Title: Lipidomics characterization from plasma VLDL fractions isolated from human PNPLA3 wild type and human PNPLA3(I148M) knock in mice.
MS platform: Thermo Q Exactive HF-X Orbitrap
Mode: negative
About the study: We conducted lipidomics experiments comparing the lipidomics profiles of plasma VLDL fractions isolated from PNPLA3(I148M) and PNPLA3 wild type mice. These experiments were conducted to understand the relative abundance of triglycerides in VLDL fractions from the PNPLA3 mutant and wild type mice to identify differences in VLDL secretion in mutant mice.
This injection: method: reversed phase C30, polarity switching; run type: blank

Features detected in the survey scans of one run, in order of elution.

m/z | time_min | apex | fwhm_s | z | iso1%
230.0976 | 16.53 | 7.6e4 | 9 | - | -
612.5649 | 16.53 | 7.4e4 | 16 | - | -
634.8820 | 16.53 | 7.0e4 | 11 | - | -
301.5258 | 16.53 | 6.5e4 | 12 | - | -
231.0487 | 16.53 | 6.2e4 | 8 | - | -
247.7946 | 16.55 | 8.9e4 | 12 | - | -
743.5964 | 16.58 | 9.3e4 | 6 | - | -
497.4589 | 16.59 | 2.0e5 | 76 | - | -
249.9640 | 16.59 | 2.0e5 | 11 | - | -
365.8850 | 16.59 | 9.5e4 | 44 | - | -
212.9881 | 16.59 | 6.4e4 | 15 | - | -
411.3851 | 16.61 | 1.0e5 | 31 | - | -
264.9346 | 16.61 | 9.7e4 | 8 | - | -
372.1274 | 16.61 | 9.4e4 | 27 | - | -
638.8138 | 16.61 | 9.2e4 | 14 | - | -
236.1058 | 16.61 | 9.1e4 | 40 | - | -
249.1160 | 16.62 | 1.1e5 | 10 | - | -
1866.9433 | 16.62 | 1.1e5 | 11 | - | -
235.9192 | 16.62 | 9.6e4 | 25 | - | -
484.9550 | 16.62 | 9.1e4 | 18 | - | -
300.0817 | 16.62 | 9.0e4 | 10 | - | -
1566.9625 | 16.62 | 8.0e4 | 11 | - | -
413.0908 | 16.64 | 9.4e4 | 19 | - | -
230.0415 | 16.64 | 8.1e4 | 11 | - | -
315.0822 | 16.64 | 7.2e4 | 20 | - | -
573.8907 | 16.64 | 6.7e4 | 15 | - | -
339.2008 | 16.64 | 6.6e4 | 11 | - | -
355.0873 | 16.66 | 7.9e4 | 15 | - | -
421.9428 | 16.66 | 6.9e4 | 3 | - | -
514.9215 | 16.68 | 6.9e4 | 11 | - | -
469.4271 | 16.68 | 6.5e4 | 5 | - | -
222.8785 | 16.68 | 6.2e4 | 6 | - | -
1666.9585 | 16.71 | 1.3e5 | 41 | - | -
560.8769 | 16.71 | 1.2e5 | 21 | - | -
540.8579 | 16.71 | 1.2e5 | 47 | - | -
602.8538 | 16.71 | 1.0e5 | 7 | - | -
349.8755 | 16.71 | 1.0e5 | 27 | - | -
229.9376 | 16.71 | 1.0e5 | 7 | - | -
427.9717 | 16.71 | 9.8e4 | 30 | - | -
553.5226 | 16.71 | 9.3e4 | 22 | - | -
249.2198 | 16.71 | 8.8e4 | 10 | - | -
258.9168 | 16.71 | 7.7e4 | 7 | - | -
642.8075 | 16.71 | 7.7e4 | 31 | - | -
610.8434 | 16.72 | 8.6e4 | 28 | - | -
231.0485 | 16.72 | 8.1e4 | 6 | - | -
582.9093 | 16.72 | 7.6e4 | 18 | - | -
1866.9411 | 16.72 | 6.7e4 | 7 | - | -
249.9639 | 16.74 | 2.0e5 | 4 | - | -
216.1179 | 16.74 | 1.1e5 | 129 | - | -
920.9523 | 16.74 | 1.1e5 | 35 | - | -
569.5150 | 16.74 | 9.7e4 | 6 | - | -
748.6196 | 16.74 | 7.9e4 | 9 | - | -
399.9599 | 16.74 | 6.4e4 | 7 | - | -
446.9067 | 16.75 | 1.7e5 | 24 | - | -
702.5882 | 16.75 | 9.1e4 | 5 | - | -
565.5573 | 16.75 | 8.4e4 | 27 | - | -
1265.9837 | 16.77 | 7.7e4 | 11 | - | -
1463.3353 | 16.78 | 2.1e5 | 6 | 1 | 126
458.8954 | 16.78 | 7.9e4 | 11 | - | -
758.9434 | 16.78 | 7.7e4 | 14 | - | -
542.4862 | 16.78 | 7.3e4 | 10 | - | -
223.0286 | 16.80 | 1.3e5 | 7 | - | -
237.0757 | 16.80 | 1.1e5 | 78 | - | -
640.8109 | 16.80 | 7.2e4 | 11 | - | -
249.9636 | 16.81 | 1.7e5 | 9 | - | -
235.9193 | 16.81 | 1.1e5 | 9 | - | -
439.8894 | 16.81 | 1.0e5 | 32 | - | -
553.5027 | 16.81 | 1.0e5 | 15 | - | -
239.0671 | 16.81 | 6.9e4 | 6 | - | -
249.1193 | 16.83 | 1.4e5 | 67 | - | -
763.6057 | 16.83 | 8.2e4 | 8 | - | -
248.8307 | 16.84 | 1.2e5 | 6 | - | -
231.1102 | 16.84 | 8.6e4 | 12 | - | -
249.2136 | 16.85 | 1.5e5 | 27 | - | -
284.9429 | 16.85 | 1.1e5 | 23 | - | -
224.8959 | 16.87 | 1.7e5 | 25 | - | -
243.0606 | 16.87 | 1.1e5 | 76 | - | -
568.5406 | 16.87 | 1.1e5 | 14 | - | -
280.0900 | 16.88 | 1.3e5 | 80 | - | -
656.8234 | 16.90 | 1.7e5 | 21 | - | -
1095.8552 | 16.90 | 1.1e5 | 36 | - | -
230.0416 | 16.90 | 8.8e4 | 21 | - | -
540.9240 | 16.90 | 8.0e4 | 18 | - | -
301.5244 | 16.91 | 8.2e4 | 11 | - | -
229.1088 | 16.91 | 6.8e4 | 11 | - | -
1766.9532 | 16.93 | 8.0e4 | 19 | - | -
469.4268 | 16.93 | 7.7e4 | 11 | - | -
212.9649 | 16.93 | 6.3e4 | 4 | - | -
362.8762 | 16.94 | 2.1e5 | 194 | - | -
493.4634 | 16.94 | 6.9e4 | 6 | - | -
342.0535 | 16.96 | 1.0e5 | 11 | - | -
466.9451 | 16.96 | 8.2e4 | 8 | - | -
625.5776 | 16.96 | 7.6e4 | 7 | - | -
260.9160 | 16.96 | 7.6e4 | 13 | - | -
371.1691 | 16.96 | 7.4e4 | 7 | - | -
222.8784 | 16.96 | 6.4e4 | 10 | - | -
411.3851 | 16.97 | 9.4e4 | 4 | - | -
597.5465 | 16.97 | 8.3e4 | 15 | - | -
344.0910 | 16.97 | 6.0e4 | 4 | - | -
425.4007 | 16.99 | 1.6e5 | 17 | - | -
